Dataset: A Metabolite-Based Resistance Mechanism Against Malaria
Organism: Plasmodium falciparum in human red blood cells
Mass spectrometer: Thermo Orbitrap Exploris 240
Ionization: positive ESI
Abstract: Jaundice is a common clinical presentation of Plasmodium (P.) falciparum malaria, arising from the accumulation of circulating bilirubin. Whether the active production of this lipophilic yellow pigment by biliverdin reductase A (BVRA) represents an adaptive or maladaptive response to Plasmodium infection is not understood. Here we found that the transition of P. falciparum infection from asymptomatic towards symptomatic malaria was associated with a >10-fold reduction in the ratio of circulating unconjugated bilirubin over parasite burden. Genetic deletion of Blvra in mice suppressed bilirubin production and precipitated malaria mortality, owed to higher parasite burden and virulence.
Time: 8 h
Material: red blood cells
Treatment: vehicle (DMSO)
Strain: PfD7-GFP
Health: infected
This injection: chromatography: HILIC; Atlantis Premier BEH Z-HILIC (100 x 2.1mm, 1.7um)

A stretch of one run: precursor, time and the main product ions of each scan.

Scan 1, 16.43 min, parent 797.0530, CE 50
mz,intensity
466.2771,327
467.1901,473
497.2136,371
524.2513,390
538.2206,476
553.3066,712
569.3198,273
592.3251,288
593.3265,256
607.3575,293
620.8522,314
621.3378,262
637.3340,482
654.3564,950
655.3624,567
656.3740,357
693.3826,254
737.3953,273
749.4474,464
767.4416,999
768.4449,438
772.4286,360

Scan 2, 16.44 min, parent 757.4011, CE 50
mz,intensity
467.1849,368
494.1514,281
538.2252,337
553.3085,763
555.2945,364
582.2834,268
637.3222,327
654.3638,999
749.4311,391
757.4035,438

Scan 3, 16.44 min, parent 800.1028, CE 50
mz,intensity
1054.5709,999
1079.0240,812

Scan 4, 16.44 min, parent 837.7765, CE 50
mz,intensity
93.0445,292
110.0715,999
155.1198,287
321.8952,350
819.1102,337

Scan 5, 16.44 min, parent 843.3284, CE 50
mz,intensity
467.1896,674
637.3374,621
654.3608,918
767.4487,999
768.4388,510
772.4335,803
796.6350,585
840.7578,708

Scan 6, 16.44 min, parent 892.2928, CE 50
mz,intensity
435.5790,474
568.3024,552
654.3641,815
737.4024,564
765.4490,593
767.4412,999
831.8162,580

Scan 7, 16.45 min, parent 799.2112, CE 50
mz,intensity
524.2462,578
654.3588,734
767.4469,999
773.6886,731

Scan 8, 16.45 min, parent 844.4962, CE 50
mz,intensity
654.3601,999
841.8867,699

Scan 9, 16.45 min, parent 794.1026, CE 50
mz,intensity
86.0961,999
110.0718,937
186.9004,814
191.9733,778

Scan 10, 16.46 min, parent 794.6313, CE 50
mz,intensity
105.1401,776
172.9488,882
198.3067,744
228.4264,999

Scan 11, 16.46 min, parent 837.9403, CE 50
mz,intensity
110.0717,999
115.9380,313
495.4483,349
580.2285,383

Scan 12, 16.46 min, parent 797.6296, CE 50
mz,intensity
400.1635,391
466.2794,355
467.1896,378
476.2583,253
499.2649,306
524.2409,515
553.3097,472
607.3412,394
612.3843,310
623.3125,276
637.3297,486
644.3341,280
654.3621,954
655.3661,483
750.4367,469
767.4464,999

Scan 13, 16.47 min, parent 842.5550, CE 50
mz,intensity
439.0258,323
441.5728,331
553.3067,401
654.3665,999
702.3846,332
736.3859,342
767.4470,523

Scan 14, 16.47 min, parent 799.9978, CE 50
mz,intensity
400.4101,985
414.8703,931
432.4814,999
446.2331,930
451.8786,935
538.8063,852
554.2770,950
560.4679,843
567.8331,843
601.3773,844
633.1306,925
711.1276,844
732.2698,857

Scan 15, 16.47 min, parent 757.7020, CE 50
mz,intensity
400.1596,596
467.1887,635
638.3317,500
654.3596,999
726.4113,543

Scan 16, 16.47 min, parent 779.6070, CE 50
mz,intensity
422.9527,999

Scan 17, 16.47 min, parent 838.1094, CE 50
mz,intensity
465.4421,999

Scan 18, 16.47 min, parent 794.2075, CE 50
mz,intensity
92.0106,783
94.1026,999
120.0813,877
168.0269,830
181.1581,810
766.4224,905

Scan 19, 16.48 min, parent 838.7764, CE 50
mz,intensity
110.0711,999
120.0809,443
129.1020,397
355.3547,262
734.7476,254
795.1954,253

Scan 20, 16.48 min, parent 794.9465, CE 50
mz,intensity
84.0805,999
168.1678,779
241.2643,876
693.0706,919
725.0637,813

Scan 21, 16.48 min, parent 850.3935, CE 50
mz,intensity
489.5332,792
654.3550,999

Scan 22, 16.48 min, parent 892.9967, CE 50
mz,intensity
510.3910,640
654.3549,999
679.4473,666
767.4409,878
772.4153,629
866.5155,615

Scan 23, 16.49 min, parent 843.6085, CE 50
mz,intensity
430.3189,676
524.2413,659
553.3106,750
654.3575,999
655.3464,547
697.3196,648
767.4268,998
792.4308,604

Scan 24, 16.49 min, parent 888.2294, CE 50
mz,intensity
110.0712,999
120.0812,314
129.1023,370
136.0746,255
138.1283,317
805.9235,294

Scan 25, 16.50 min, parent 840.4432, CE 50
mz,intensity
477.5125,411
484.2836,406
491.1767,409
537.7578,385
553.3086,398
654.3569,999
767.4370,875

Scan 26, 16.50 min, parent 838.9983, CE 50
mz,intensity
110.0710,999
116.2488,214
120.0809,742
129.1025,599
138.7104,188

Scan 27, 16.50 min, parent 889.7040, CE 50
mz,intensity
484.0564,549
487.5364,605
767.4531,733
887.7200,999

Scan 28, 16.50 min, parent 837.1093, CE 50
mz,intensity
93.0451,260
110.0714,999
120.0818,262
129.1029,300

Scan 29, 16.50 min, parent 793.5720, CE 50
mz,intensity
84.0809,850
91.8978,759
105.8817,653
111.0754,648
141.9839,680
200.0380,713
329.6884,777
348.0925,970
703.1614,726
769.8142,999

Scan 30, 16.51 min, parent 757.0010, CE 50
mz,intensity
409.2889,590
553.3127,750
637.3196,703
654.3574,843
733.6741,722
753.4999,999

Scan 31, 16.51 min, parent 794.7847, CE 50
mz,intensity
93.0590,934
110.0707,990
243.7823,823
373.1670,872
433.0759,850
742.8416,999
773.8313,855

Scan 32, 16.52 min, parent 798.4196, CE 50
mz,intensity
602.4868,634
623.3344,682
654.3522,999

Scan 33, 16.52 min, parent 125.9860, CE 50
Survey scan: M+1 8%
mz,intensity
45.0605,797
57.9381,700
84.9599,956
108.0441,999

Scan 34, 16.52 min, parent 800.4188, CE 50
mz,intensity
415.7914,902
424.4142,777
441.4066,858
485.7084,999
524.4918,871
526.0684,856
529.2249,739
537.5657,961
560.4291,936
560.6442,821
587.3368,955
623.2763,863
674.6303,757
688.9951,770
708.6539,837
715.1728,895
739.6877,746
787.8286,841

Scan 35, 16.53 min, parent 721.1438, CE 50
mz,intensity
654.3695,999

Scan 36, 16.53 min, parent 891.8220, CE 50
mz,intensity
467.1879,465
486.2517,509
553.3118,540
655.3411,536
767.4543,999
768.4459,514
854.9509,522

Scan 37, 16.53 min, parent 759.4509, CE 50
mz,intensity
462.4115,850
667.3495,924
753.1722,999

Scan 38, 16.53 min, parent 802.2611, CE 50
mz,intensity
404.5137,761
420.6026,690
423.1833,776
426.9032,682
440.9202,925
476.6523,850
478.3906,913
478.4760,938
480.9959,826
488.9225,751
495.6179,999
525.2348,873
576.4890,844
598.5297,944
647.2853,949
676.5523,745
724.2190,704
756.4623,715
770.0971,816
791.4161,833

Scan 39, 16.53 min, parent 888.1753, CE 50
mz,intensity
110.0715,999
120.0809,290
129.1021,485
136.0756,379
196.1994,276
380.7879,254
622.6584,304

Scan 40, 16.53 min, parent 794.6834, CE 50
mz,intensity
84.0809,496
89.9304,396
110.0714,999
612.3177,450

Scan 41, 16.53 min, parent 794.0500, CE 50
mz,intensity
84.0809,999
94.1046,586
110.0708,792
122.1481,573
259.3060,584
333.9023,675
558.8799,553
561.5369,643
566.2613,594

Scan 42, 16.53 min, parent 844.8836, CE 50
mz,intensity
441.6320,708
484.2816,803
654.3609,999
708.3544,931

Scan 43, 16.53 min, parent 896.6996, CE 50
mz,intensity
426.1086,967
563.2828,813
655.3679,960
892.4777,999

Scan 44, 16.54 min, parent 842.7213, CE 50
mz,intensity
512.0054,478
521.6034,431
642.8381,462
654.3560,999
682.4570,483
708.3570,555
767.4373,816
777.4274,583
793.4172,534
820.4936,698

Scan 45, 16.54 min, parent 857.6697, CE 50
mz,intensity
726.4366,999

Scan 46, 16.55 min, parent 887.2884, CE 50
mz,intensity
407.8308,937
423.8956,937
471.3083,789
485.2792,774
491.8817,835
498.8517,943
500.9619,898
522.6880,866
562.5103,762
578.0710,883
583.7045,836
588.8439,891
671.6093,772
732.7624,834
786.4572,999
811.0226,865

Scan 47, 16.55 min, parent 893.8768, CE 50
mz,intensity
654.3618,999
669.9909,417
695.6309,562
767.4460,664
768.4427,632
866.5091,624

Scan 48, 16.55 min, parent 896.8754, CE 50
mz,intensity
637.3457,840
739.7602,731
767.4471,733
835.4185,999

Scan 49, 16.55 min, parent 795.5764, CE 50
mz,intensity
84.0739,270
84.0808,687
86.0966,419
94.1137,320
110.0715,999

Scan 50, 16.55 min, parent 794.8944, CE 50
mz,intensity
94.1164,797
110.0720,999
140.9635,619
631.0022,763
743.0051,713

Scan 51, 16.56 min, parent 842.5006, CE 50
mz,intensity
400.1653,413
466.2815,436
554.2951,383
654.3552,999
655.3459,604
712.0143,454
767.4425,810
772.4238,418

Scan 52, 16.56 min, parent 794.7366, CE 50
mz,intensity
86.0963,805
110.0714,999
436.8654,885
566.1160,769

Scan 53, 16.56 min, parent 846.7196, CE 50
mz,intensity
696.3872,999

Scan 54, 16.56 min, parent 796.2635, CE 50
mz,intensity
899.5162,844
1068.5514,907
1389.1332,950
1900.5055,999

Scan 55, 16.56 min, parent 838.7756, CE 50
mz,intensity
110.0715,999
111.0744,250
120.0806,384
129.1021,313
144.9774,269

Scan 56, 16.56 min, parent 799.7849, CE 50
mz,intensity
408.4289,999

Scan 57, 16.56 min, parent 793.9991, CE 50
mz,intensity
84.0805,496
110.0715,999
129.1018,729
198.3504,480

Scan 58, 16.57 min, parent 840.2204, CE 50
mz,intensity
767.4540,999
780.9161,821
833.8832,828

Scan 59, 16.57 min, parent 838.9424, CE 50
mz,intensity
95.9660,272
110.0712,999
120.0809,309
129.1026,424
819.1562,297

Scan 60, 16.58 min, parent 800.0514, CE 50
mz,intensity
766.0968,709
767.4431,854
800.0543,999
